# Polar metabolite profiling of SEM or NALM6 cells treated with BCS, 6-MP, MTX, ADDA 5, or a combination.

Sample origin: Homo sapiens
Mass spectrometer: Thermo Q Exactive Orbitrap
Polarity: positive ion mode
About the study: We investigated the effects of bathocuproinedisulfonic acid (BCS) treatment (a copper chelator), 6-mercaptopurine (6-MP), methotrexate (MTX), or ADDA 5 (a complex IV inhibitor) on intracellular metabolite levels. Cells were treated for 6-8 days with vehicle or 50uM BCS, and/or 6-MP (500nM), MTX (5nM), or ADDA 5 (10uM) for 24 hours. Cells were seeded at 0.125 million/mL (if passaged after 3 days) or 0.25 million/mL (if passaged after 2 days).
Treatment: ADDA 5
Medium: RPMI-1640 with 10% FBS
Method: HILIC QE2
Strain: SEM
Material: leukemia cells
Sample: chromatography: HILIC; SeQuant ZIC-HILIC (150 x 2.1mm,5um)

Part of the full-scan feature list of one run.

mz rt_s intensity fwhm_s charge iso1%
111.067 25 2.1e6 9 - -
126.102 27 4.2e6 5 - -
140.082 33 4.0e6 9 - -
130.159 34 4.1e6 9 1 9
103.087 34 3.0e6 6 - -
85.076 42 2.1e7 5 1 9
101.071 43 1.3e7 9 1 5
140.082 43 9.6e6 17 - -
137.082 43 4.8e6 36 - -
142.098 43 4.5e6 11 - -
110.071 43 3.4e6 9 - -
99.055 43 3.1e6 23 - -
97.076 43 2.7e6 9 1 6
87.092 43 2.7e6 20 - -
139.098 43 2.2e6 15 - -
128.118 43 2.0e6 21 - -
122.071 52 8.4e6 38 - -
126.103 52 5.2e6 20 1 7
110.071 52 4.1e6 15 - -
101.035 52 2.0e6 6 - -
98.071 55 3.9e7 12 - -
100.063 55 2.2e6 8 - -
85.076 57 1.8e7 6 - -
140.082 57 7.1e6 26 - -
85.040 57 2.7e6 23 - -
111.067 57 2.3e6 11 - -
166.109 57 2.2e6 110 - -
192.124 58 1.8e6 38 1 10
125.082 60 3.6e6 20 - -
85.076 66 1.1e7 8 - -
118.086 69 2.7e6 11 1 5
98.071 72 5.6e7 20 - -
101.071 72 6.1e6 8 - -
137.082 75 3.7e6 15 - -
85.040 76 2.7e6 8 - -
139.074 76 2.2e6 21 - -
101.071 82 1.3e7 6 1 4
126.103 82 4.6e6 9 - -
142.098 82 3.8e6 6 1 8
112.087 82 3.8e6 8 - -
99.055 82 3.1e6 11 - -
103.087 82 2.7e6 9 - -
97.076 82 2.3e6 6 - -
87.092 82 2.0e6 6 - -
81.045 84 4.5e6 8 - -
85.076 88 3.0e7 6 - -
118.086 88 2.2e6 23 - -
98.071 91 4.5e7 8 1 5
125.090 96 1.2e7 9 1 4
98.071 97 5.2e7 9 1 4
101.071 97 1.3e7 5 - -
122.071 97 6.1e6 18 - -
167.093 97 5.5e6 89 - -
149.082 97 5.0e6 27 1 8
99.055 97 3.2e6 11 - -
153.077 97 2.5e6 27 - -
85.040 97 2.4e6 8 1 4
111.067 97 2.1e6 11 - -
196.119 97 1.8e6 110 - -
126.103 103 4.7e6 12 - -
112.087 103 4.0e6 7 1 5
904.590 103 3.7e6 6 1 52
790.559 103 2.9e6 6 1 54
111.092 103 2.2e6 7 1 8
85.076 106 4.7e6 6 - -
123.079 109 2.7e6 10 - -
810.600 111 1.1e7 6 1 48
808.584 111 1.0e7 12 1 50
788.614 111 8.4e6 12 - -
796.620 111 3.3e6 6 1 39
746.605 111 2.8e6 12 1 45
794.604 111 2.5e6 6 - -
768.551 111 2.3e6 46 1 61
832.584 111 2.3e6 6 1 49
836.614 111 2.2e6 6 1 47
834.600 111 2.1e6 12 1 52
746.569 111 2.1e6 13 - -
806.568 111 2.1e6 6 1 54
101.071 112 7.3e6 6 - -
126.103 114 2.5e6 9 - -
760.583 117 2.2e7 12 1 51
786.599 117 1.4e7 13 1 51
393.286 117 1.3e7 6 1 24
732.553 117 9.9e6 13 1 48
782.568 117 7.0e6 13 1 47
758.568 117 6.8e6 6 1 47
311.185 117 6.2e6 6 1 13
376.259 117 6.0e6 6 1 23
703.574 117 5.7e6 7 1 48
149.060 117 4.7e6 7 1 10
442.037 117 4.2e6 6 1 18
784.583 117 3.6e6 13 1 46
789.618 117 3.3e6 6 1 35
768.588 117 2.7e6 12 1 37
474.009 117 2.3e6 7 1 14
315.122 117 2.2e6 9 1 16
706.537 117 2.1e6 10 1 37
434.312 117 1.9e6 6 1 17
239.128 117 1.9e6 7 - -
718.573 117 1.8e6 6 1 42
